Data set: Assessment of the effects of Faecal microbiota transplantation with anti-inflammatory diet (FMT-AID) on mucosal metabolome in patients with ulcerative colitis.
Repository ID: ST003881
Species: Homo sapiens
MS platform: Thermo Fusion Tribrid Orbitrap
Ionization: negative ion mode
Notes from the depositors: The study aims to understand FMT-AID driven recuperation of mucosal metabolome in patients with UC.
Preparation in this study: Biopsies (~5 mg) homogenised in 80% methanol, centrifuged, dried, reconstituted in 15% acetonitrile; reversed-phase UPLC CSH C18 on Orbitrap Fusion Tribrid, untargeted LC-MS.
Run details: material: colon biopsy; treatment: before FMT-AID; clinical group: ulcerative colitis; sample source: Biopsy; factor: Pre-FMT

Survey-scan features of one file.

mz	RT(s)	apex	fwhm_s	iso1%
452.9230	314	1.1e4	52	-
337.8884	314	8.1e3	50	-
373.1730	314	8.0e3	9	-
294.9537	314	7.2e3	21	-
324.8822	314	6.4e3	30	-
145.9416	314	6.1e3	14	-
364.1533	315	4.6e4	9	-
482.2164	315	3.8e4	7	-
329.0815	315	3.6e4	5	-
450.0884	315	1.2e4	7	-
324.1931	315	1.1e4	28	-
154.9750	315	1.1e4	78	-
332.1291	315	9.8e3	16	-
240.9030	315	9.2e3	194	-
316.1516	315	8.4e3	9	-
237.0617	315	7.3e3	43	-
201.9062	315	6.6e3	36	-
185.0431	317	9.6e4	9	-
382.1007	317	6.5e4	9	17
202.0333	317	3.1e4	12	-
247.0138	317	3.0e4	7	-
123.0450	317	2.2e4	7	-
261.9783	317	1.5e4	9	-
576.8641	317	1.0e4	44	-
379.0505	317	8.1e3	44	-
71.0500	317	7.5e3	7	-
246.9365	317	6.6e3	9	-
588.0752	317	6.5e3	34	-
217.1082	319	9.8e3	18	-
325.9012	319	9.1e3	53	-
221.0932	319	7.1e3	7	-
167.0325	321	4.7e4	9	-
91.0129	321	4.1e4	11	-
213.0381	321	2.4e4	9	-
235.0200	321	1.9e4	7	-
229.0031	321	1.8e4	7	-
101.0606	321	1.5e4	7	-
346.1622	321	1.5e4	14	-
83.0500	321	1.5e4	9	-
123.0279	321	6.6e3	28	-
68.9955	321	6.1e3	20	-
222.9473	321	5.9e3	12	-
109.0293	321	5.8e3	18	-
91.0049	322	5.2e4	20	-
251.1137	322	5.2e4	9	-
495.2575	322	2.4e4	9	-
475.0327	322	1.2e4	7	-
127.0035	322	7.2e3	25	-
155.0712	322	6.7e3	27	-
394.0107	324	4.8e4	9	-
401.0281	324	4.6e4	9	-
348.0052	324	4.0e4	7	-
298.1410	324	3.7e4	7	-
407.0451	324	3.2e4	7	-
469.0155	324	2.9e4	7	-
443.9932	324	2.5e4	7	-
261.0414	324	2.4e4	7	-
461.9980	324	2.4e4	7	-
351.0134	324	2.2e4	7	-
329.0288	324	1.5e4	7	-
219.0875	324	1.4e4	18	-
162.9337	324	1.2e4	69	-
537.0031	324	1.0e4	7	-
246.9681	324	9.7e3	281	-
115.0206	324	9.5e3	23	-
184.9930	324	8.9e3	137	-
137.9911	324	7.1e3	21	-
240.0808	324	5.8e3	30	-
667.0926	326	1.6e4	144	-
272.9674	326	1.4e4	220	-
174.9604	326	8.5e3	16	-
236.0566	326	8.2e3	18	-
90.7732	326	7.1e3	21	-
329.8385	326	5.2e3	16	-
583.3604	328	3.0e4	7	-
606.0748	328	2.9e4	242	-
497.1892	328	2.0e4	7	-
298.1774	328	1.6e4	7	-
198.0408	328	6.6e3	23	-
327.9214	328	5.7e3	14	-
291.1352	330	7.3e4	7	-
142.0661	330	4.4e4	7	-
112.9990	330	2.2e4	30	-
193.0539	330	1.7e4	9	-
284.9913	330	1.6e4	167	-
384.1302	330	1.3e4	7	-
135.0120	330	1.3e4	82	-
295.1276	330	1.2e4	16	-
628.0703	330	1.2e4	107	-
150.9825	330	7.6e3	30	-
231.8713	330	6.4e3	12	-
227.1402	331	8.3e4	18	11
195.0524	331	5.1e4	11	-
257.9844	331	4.0e4	7	-
732.2888	331	3.6e4	7	-
230.9654	331	3.3e4	9	-
541.2995	331	2.6e4	9	-
124.0403	331	2.2e4	471	-
331.0608	331	1.9e4	7	-
227.1038	331	1.6e4	12	-
207.0333	331	1.5e4	9	-
125.0243	331	1.2e4	392	-
136.0403	331	1.1e4	424	-
416.2154	331	1.0e4	7	-
405.1782	331	1.0e4	7	-
225.0170	331	7.4e3	91	-
180.8996	331	6.4e3	14	-
400.1979	333	9.8e4	9	-
219.0511	333	3.5e4	11	-
295.1400	333	3.1e4	7	-
192.0666	333	3.0e4	9	-
566.2084	333	2.2e4	9	-
127.0399	333	2.2e4	20	-
236.0930	333	1.9e4	16	-
175.0631	333	1.6e4	14	-
422.1800	333	1.4e4	7	-
302.1360	333	1.3e4	7	-
141.0556	333	1.2e4	424	-
328.1879	333	9.3e3	9	-
176.0353	335	1.8e4	34	-
464.1710	335	1.6e4	7	-
99.0450	335	1.1e4	359	-
89.0261	335	1.1e4	12	-
199.0013	335	7.2e3	32	-
314.8741	335	6.9e3	108	-
190.8884	335	6.9e3	14	-
208.0616	337	1.7e4	23	-
196.9852	337	1.6e4	50	-
112.9990	337	1.5e4	14	-
330.1673	337	1.3e4	7	-
134.8647	337	7.6e3	28	-
238.0723	337	5.9e3	12	-
173.1183	337	5.9e3	30	-
324.8823	337	5.2e3	9	-
225.0769	338	3.1e4	7	-
91.0123	338	3.0e4	14	-
89.0148	338	1.4e4	12	-
142.9289	338	1.1e4	179	-
325.9012	338	8.6e3	92	-
162.0196	338	6.7e3	23	-
439.8887	338	6.0e3	14	-
316.8874	338	5.9e3	25	-
190.0540	340	5.2e4	9	-
176.9521	340	1.1e4	297	-
305.0183	340	9.7e3	11	-
208.9342	340	8.3e3	18	-
217.1082	340	5.8e3	11	-
192.0302	342	5.7e4	16	-
91.0129	342	4.6e4	25	-
174.0196	342	1.0e4	14	-
189.0769	342	9.4e3	14	-
255.0260	342	8.2e3	14	-
155.0713	342	7.0e3	51	-
137.0607	344	8.1e4	7	-
249.0382	344	6.8e4	9	-
229.0694	344	2.7e4	7	-
428.2880	344	1.8e4	9	-
311.0087	344	1.7e4	14	-
220.0616	344	1.5e4	32	-
317.0257	344	1.4e4	7	-
92.0076	344	1.1e4	437	-
143.9353	344	9.0e3	162	-
240.0808	344	5.8e3	18	-
322.1410	346	3.1e4	9	-
179.0576	346	2.5e4	7	-
190.0457	346	1.2e4	11	-
190.0793	346	1.2e4	14	-
195.0663	346	9.1e3	9	-
314.1723	346	8.8e3	9	-
304.5262	346	8.4e3	37	-
200.9864	346	7.0e3	21	-
213.0770	346	6.6e3	16	-
172.0615	346	5.9e3	20	-
322.0026	347	8.0e4	14	-
582.1913	347	5.7e4	9	-
226.0277	347	3.0e4	11	-
147.0324	347	1.6e4	12	-
307.9870	347	1.4e4	21	-
146.0246	347	1.4e4	20	-
228.0247	347	1.1e4	18	-
284.1618	347	1.1e4	9	-
304.0440	347	1.0e4	11	-
224.0565	347	9.5e3	21	-
188.0353	347	9.1e3	18	-
174.9605	347	8.8e3	23	-
258.0385	349	8.1e4	11	-
206.0459	349	5.8e4	11	-
326.0260	349	3.9e4	7	-
234.0409	349	3.0e4	9	-
228.0279	349	2.0e4	7	-
320.0088	349	1.6e4	9	-
190.0558	349	1.6e4	14	-
236.0565	349	9.1e3	30	-
159.0324	349	8.6e3	7	-
380.1464	349	7.8e3	7	-
191.0480	349	7.7e3	11	-
350.1359	351	1.5e4	7	-
259.1189	351	8.8e3	11	-
394.8913	351	7.5e3	101	-
90.9081	351	6.0e3	39	-
